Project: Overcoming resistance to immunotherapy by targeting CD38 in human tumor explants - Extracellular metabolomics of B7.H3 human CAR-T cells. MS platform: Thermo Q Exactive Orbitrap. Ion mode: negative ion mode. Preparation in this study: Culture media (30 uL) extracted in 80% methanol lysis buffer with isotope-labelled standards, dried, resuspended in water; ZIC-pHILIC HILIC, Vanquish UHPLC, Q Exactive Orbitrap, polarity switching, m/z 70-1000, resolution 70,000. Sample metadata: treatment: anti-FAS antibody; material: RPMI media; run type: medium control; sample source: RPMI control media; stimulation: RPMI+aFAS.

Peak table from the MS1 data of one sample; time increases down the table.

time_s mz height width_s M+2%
534 110.072 6.7e5 11 -
534 298.114 6.6e5 21 -
534 144.066 6.5e5 30 -
534 218.103 5.8e5 15 -
534 170.045 4.8e5 9 -
535 166.027 2.6e6 10 -
535 439.148 1.7e6 10 -
535 212.020 1.5e6 13 -
535 194.049 1.3e6 8 -
535 137.035 1.1e6 9 -
535 160.061 8.8e5 21 -
535 216.944 8.5e5 14 -
535 294.069 7.9e5 8 -
535 217.116 7.8e5 11 -
535 351.121 6.7e5 21 -
535 148.043 5.3e5 15 -
536 228.993 2.4e6 11 -
536 292.072 2.2e6 10 -
536 242.079 2.0e6 10 -
536 403.081 1.8e6 22 -
536 214.049 1.8e6 22 -
536 215.114 1.7e6 27 -
536 176.056 1.5e6 10 -
536 168.024 1.2e6 10 -
536 316.026 9.8e5 15 -
536 154.014 8.2e5 18 -
536 213.017 8.0e5 17 -
536 165.029 6.6e5 18 -
536 151.026 6.2e5 22 -
536 146.045 6.1e5 14 -
536 162.012 5.4e5 14 -
536 559.132 5.1e5 6 -
536 153.030 5.1e5 16 -
536 91.740 4.6e5 37 -
537 82.954 1.8e6 13 -
537 305.051 1.7e6 14 -
537 802.336 1.4e6 11 -
537 555.155 1.3e6 10 -
537 391.088 1.3e6 18 -
537 155.011 1.2e6 25 -
537 208.985 8.9e5 10 -
537 84.951 5.3e5 21 -
538 215.055 1.2e6 29 -
538 162.077 1.0e6 7 -
538 320.007 8.3e5 7 -
538 233.066 7.3e5 19 -
538 155.035 5.8e5 25 -
540 179.019 6.0e5 19 -
541 269.013 1.9e6 14 -
541 222.998 1.6e6 8 -
541 343.041 1.5e6 14 -
541 309.063 1.4e6 8 -
541 364.056 1.3e6 9 -
541 449.077 1.0e6 14 -
541 373.044 7.4e5 6 -
541 337.105 6.8e5 9 -
541 295.086 6.2e5 11 -
541 191.037 4.7e5 14 -
542 383.100 2.2e6 10 -
542 527.122 2.0e6 8 -
542 331.088 1.8e6 6 -
542 195.810 1.7e6 10 -
542 345.104 1.6e6 10 -
542 164.071 1.6e6 18 -
542 92.047 1.2e6 8 -
542 526.126 1.0e6 9 -
542 336.062 9.9e5 8 -
542 387.059 9.3e5 9 -
542 368.088 8.8e5 6 -
542 371.100 7.1e5 11 -
542 135.045 6.7e5 7 -
542 224.995 6.5e5 8 -
542 268.017 6.3e5 11 -
542 431.067 4.6e5 17 -
543 197.807 2.0e6 11 -
543 532.155 1.8e6 11 -
543 112.051 1.5e6 15 -
543 84.009 1.5e6 24 -
543 112.040 1.2e6 21 -
543 199.804 8.1e5 16 -
543 335.042 7.5e5 7 -
543 217.083 5.8e5 7 -
543 122.061 5.5e5 13 -
543 116.972 5.0e5 9 -
543 154.059 4.8e5 7 -
544 172.061 1.1e6 13 -
544 165.016 7.7e5 11 -
544 91.028 7.2e5 11 -
544 187.022 6.7e5 5 -
544 310.124 5.9e5 7 -
544 324.065 4.5e5 16 -
544 351.092 4.1e5 11 -
545 235.045 2.3e6 31 -
545 116.071 1.5e6 57 -
545 264.072 1.2e6 15 -
545 317.024 9.8e5 13 -
545 225.061 8.3e5 13 -
545 457.063 5.6e5 15 -
545 233.043 4.6e5 10 -
545 163.113 4.3e5 424 -
545 173.045 3.2e5 21 -
546 540.141 2.2e6 18 -
546 493.100 2.0e6 15 -
546 249.025 1.7e6 13 -
546 293.051 1.1e6 45 -
546 107.035 7.5e5 10 -
546 194.045 7.2e5 11 -
546 295.007 6.3e5 9 -
546 271.057 5.6e5 8 -
546 511.110 5.5e5 19 -
546 239.077 5.3e5 9 -
546 86.033 4.4e5 14 -
546 169.061 4.2e5 17 -
548 181.071 1.3e6 19 -
548 425.063 1.1e6 14 -
548 330.051 1.1e6 10 -
548 141.017 9.1e5 13 -
548 153.016 8.5e5 11 -
548 255.072 7.2e5 8 -
548 151.051 6.6e5 17 -
548 492.103 6.0e5 9 -
548 483.091 4.3e5 8 -
548 221.012 4.2e5 13 -
548 205.035 3.9e5 15 -
549 176.071 1.1e6 33 -
549 151.984 1.0e6 14 -
549 299.098 6.7e5 9 -
549 455.085 4.7e5 11 -
549 223.045 4.6e5 10 -
549 207.050 4.2e5 11 -
549 193.035 4.0e5 10 -
549 246.061 3.5e5 9 -
549 103.040 3.2e5 22 -
550 97.029 1.9e6 19 -
550 293.010 1.7e6 10 -
550 115.040 1.4e6 19 -
550 72.993 1.2e6 15 -
550 148.991 1.1e6 11 -
550 167.035 5.3e5 17 -
550 221.066 4.2e5 9 -
550 156.066 3.8e5 19 -
550 109.029 3.7e5 19 -
551 73.029 1.8e6 22 -
551 215.024 1.5e6 5 -
551 144.038 1.3e6 15 -
551 205.052 1.3e6 29 -
551 118.980 1.2e6 16 -
551 141.019 1.0e6 23 -
551 435.077 8.1e5 30 -
551 381.084 6.6e5 15 -
551 341.108 6.4e5 11 -
551 385.115 5.8e5 15 -
551 148.043 5.2e5 21 -
551 381.101 3.8e5 9 -
551 203.056 3.8e5 7 -
551 138.056 3.7e5 19 -
551 181.050 3.1e5 10 -
551 199.061 2.8e5 7 -
552 265.056 2.2e6 13 -
552 546.171 1.8e6 8 -
552 335.061 9.9e5 15 -
552 177.040 7.1e5 18 -
552 263.040 6.3e5 19 -
552 391.069 6.0e5 11 -
552 145.049 5.9e5 16 -
552 140.035 4.3e5 22 -
552 351.110 4.3e5 9 -
552 463.092 4.0e5 10 -
552 176.038 3.7e5 8 -
552 295.066 2.5e5 10 -
553 245.030 1.8e6 18 -
553 155.994 1.4e6 7 -
553 239.064 1.3e6 9 -
553 445.082 1.1e6 10 -
553 395.083 6.0e5 13 -
553 139.040 5.9e5 9 -
553 453.105 4.9e5 13 -
553 164.028 4.8e5 9 -
553 539.122 4.3e5 7 -
553 204.056 3.7e5 14 -
553 157.050 3.5e5 13 -
553 292.067 3.3e5 15 -
553 394.104 3.3e5 8 -
553 185.045 2.8e5 15 -
554 535.155 1.1e6 9 -
554 395.099 1.1e6 10 -
554 205.017 1.0e6 14 -
554 300.119 9.0e5 13 -
554 282.033 8.5e5 18 -
554 227.103 8.0e5 15 -
554 369.086 7.2e5 10 -
554 175.061 7.1e5 9 -
554 371.071 6.8e5 10 -
554 433.079 6.5e5 9 -
554 145.082 6.4e5 11 -
554 123.008 6.4e5 49 -
554 127.998 4.8e5 16 -
554 397.079 4.7e5 15 -
554 168.066 4.3e5 31 -
554 394.079 4.2e5 11 -
554 151.040 3.9e5 15 -
554 377.073 3.6e5 9 -
554 553.160 3.4e5 6 -
554 218.994 2.7e5 8 -
554 470.081 2.6e5 7 -
554 365.089 2.5e5 8 -
556 333.110 2.5e6 9 -
556 361.007 1.3e6 10 -
556 321.079 1.1e6 18 -
556 227.064 9.6e5 8 -
556 371.083 6.7e5 18 -
556 245.077 4.3e5 13 -
556 164.056 4.2e5 8 -
556 249.061 3.4e5 13 -
556 403.101 3.2e5 9 -
556 135.056 3.2e5 67 -
556 184.061 3.1e5 14 -
556 145.031 2.7e5 15 -
557 495.163 1.7e6 7 -
557 350.077 1.2e6 13 -
557 459.169 7.5e5 9 -
557 481.147 7.5e5 7 -
557 348.074 5.7e5 13 -
557 435.142 5.2e5 9 -
557 494.167 4.2e5 7 -
557 571.149 3.8e5 6 -
557 243.050 3.0e5 8 -
558 109.040 2.2e6 10 -
558 247.093 1.7e6 10 -
558 125.035 1.4e6 11 -
558 101.072 1.4e6 10 -
558 320.067 1.3e6 9 -
558 329.087 1.3e6 10 -
558 230.066 1.1e6 9 -
558 332.114 7.0e5 9 -
558 183.017 6.9e5 14 -
558 322.083 6.4e5 11 -
558 507.126 6.3e5 6 -
558 87.045 6.3e5 15 -
558 319.027 6.1e5 10 -
558 217.082 5.8e5 7 -
558 187.072 4.6e5 9 -
558 174.012 3.5e5 16 -
558 212.056 3.3e5 13 -
558 229.044 3.3e5 10 -
558 277.037 3.2e5 9 -
558 185.041 3.0e5 9 -
558 377.088 2.8e5 6 -
558 257.030 2.4e5 7 -
559 382.103 2.4e6 9 -
559 291.130 2.4e6 7 -
559 481.163 2.1e6 9 -
559 449.122 8.8e5 8 -
559 188.104 7.8e5 9 -
559 361.058 7.3e5 11 -
559 275.088 6.2e5 10 -
559 378.084 6.0e5 10 -
559 168.047 5.6e5 11 -
559 497.137 4.1e5 9 -
559 458.125 3.9e5 7 -
559 649.216 3.8e5 7 -
559 307.077 3.6e5 10 -
559 171.041 3.4e5 15 -
559 567.119 3.3e5 8 -
559 84.045 3.3e5 11 -
559 91.040 2.9e5 60 -
559 162.056 2.9e5 26 -
559 130.039 2.9e5 7 -
559 154.051 2.6e5 18 -
559 171.077 2.3e5 8 -
560 98.025 8.7e5 37 -
560 299.024 7.3e5 7 -
560 333.063 5.7e5 9 -
560 218.066 5.5e5 10 -
560 289.067 4.4e5 10 -
560 259.056 4.2e5 10 -
560 267.091 3.7e5 13 -
560 362.089 3.0e5 10 -
560 138.019 3.0e5 56 -
560 176.038 2.5e5 7 -
561 145.069 2.5e6 11 -
561 208.985 1.2e6 9 -
561 99.045 1.2e6 31 -
561 181.038 1.1e6 11 -
561 145.109 9.1e5 10 -
561 84.009 9.0e5 142 -
561 126.003 8.9e5 9 -
561 294.993 7.7e5 8 -
561 349.077 7.6e5 14 -
561 145.080 7.2e5 6 -
561 121.029 7.1e5 84 -
561 145.051 6.1e5 11 -
561 145.074 5.5e5 6 -
561 395.064 5.3e5 9 -
561 454.137 5.1e5 7 -
561 359.071 4.2e5 6 -
561 372.970 3.6e5 8 -
561 307.047 3.6e5 17 -
561 356.149 2.4e5 10 -
561 377.072 2.4e5 8 -
562 132.049 1.4e6 5 -
562 292.058 9.6e5 8 -
562 267.047 8.2e5 9 -
562 311.109 8.2e5 9 -
562 126.056 8.2e5 24 -
562 257.077 4.7e5 9 -
562 189.040 4.3e5 13 -
562 153.067 3.8e5 15 -
562 210.982 3.6e5 10 -
562 139.003 3.1e5 30 -
562 188.019 3.0e5 18 -
562 157.014 2.9e5 13 -
562 165.067 2.5e5 38 -
564 175.015 2.1e6 14 -
564 319.078 1.3e6 10 -
564 348.062 1.2e6 10 -
564 337.088 9.3e5 10 -
564 108.045 8.7e5 55 -
564 203.067 6.6e5 11 -
564 329.032 6.2e5 8 -
564 467.148 5.7e5 5 -
564 174.961 5.0e5 17 -
564 231.062 4.3e5 13 -
564 125.010 3.5e5 10 -
564 271.003 3.4e5 6 -
564 445.090 2.8e5 10 -
564 72.045 2.4e5 13 -
565 100.040 1.5e6 20 -
565 175.035 1.3e6 14 -
565 319.047 1.1e6 11 -
565 343.076 1.1e6 8 -
565 357.027 6.9e5 9 -
565 374.053 6.3e5 10 -
565 333.027 5.9e5 30 -
565 131.040 5.5e5 7 -
565 111.020 4.8e5 14 -
565 305.062 4.7e5 8 -
565 341.072 4.4e5 14 -
565 315.071 4.1e5 5 -
565 345.026 4.0e5 14 -
565 358.057 3.3e5 5 -
565 334.046 2.8e5 9 -
565 443.078 2.7e5 11 -
565 234.991 2.6e5 17 -
565 164.035 2.5e5 14 -
565 131.090 2.3e5 20 -
566 285.081 1.3e6 9 -
566 346.046 1.0e6 10 -
566 300.039 8.6e5 10 -
566 323.073 6.3e5 7 -
566 174.998 5.2e5 13 -
566 391.051 4.8e5 9 -
566 365.036 4.7e5 15 -
566 450.105 4.1e5 8 -
566 318.051 4.1e5 10 -
566 232.983 2.3e5 9 -
567 175.031 2.4e6 15 -
567 95.025 9.5e5 10 -
567 175.086 7.6e5 9 -
567 322.021 7.4e5 7 -
567 175.050 7.1e5 10 -
567 222.043 6.2e5 10 -
567 278.051 5.5e5 13 -
567 189.004 5.2e5 13 -
567 442.120 3.8e5 8 -
567 307.030 3.4e5 11 -
567 96.009 2.9e5 33 -
567 346.137 2.3e5 22 -
567 275.021 2.3e5 13 -
568 374.041 2.6e6 10 -
568 339.057 2.1e6 14 -
568 153.028 2.0e6 11 -
568 201.021 1.8e6 11 -
568 278.002 1.0e6 14 -
568 437.020 6.0e5 8 -
568 123.056 5.1e5 51 -
568 350.049 4.7e5 8 -
568 429.048 2.7e5 11 -
568 171.012 2.5e5 13 -
569 373.039 2.1e6 9 -
569 329.060 1.6e6 9 -
569 452.095 1.4e6 14 -
569 309.080 1.0e6 24 -
569 356.975 9.1e5 18 -
569 335.042 8.9e5 11 -
569 132.043 8.4e5 10 -
569 197.006 6.6e5 9 -
569 372.030 5.7e5 9 -
569 200.024 5.0e5 11 -
569 157.123 3.8e5 103 -
569 325.041 3.8e5 13 -
569 344.043 3.8e5 10 -
569 393.048 3.6e5 21 -
569 355.051 3.6e5 23 -
569 867.860 2.6e5 16 -
569 571.052 2.5e5 5 -
570 253.002 7.3e5 18 -
570 389.013 2.9e5 6 -
570 381.024 2.6e5 6 -
570 345.063 2.5e5 6 -
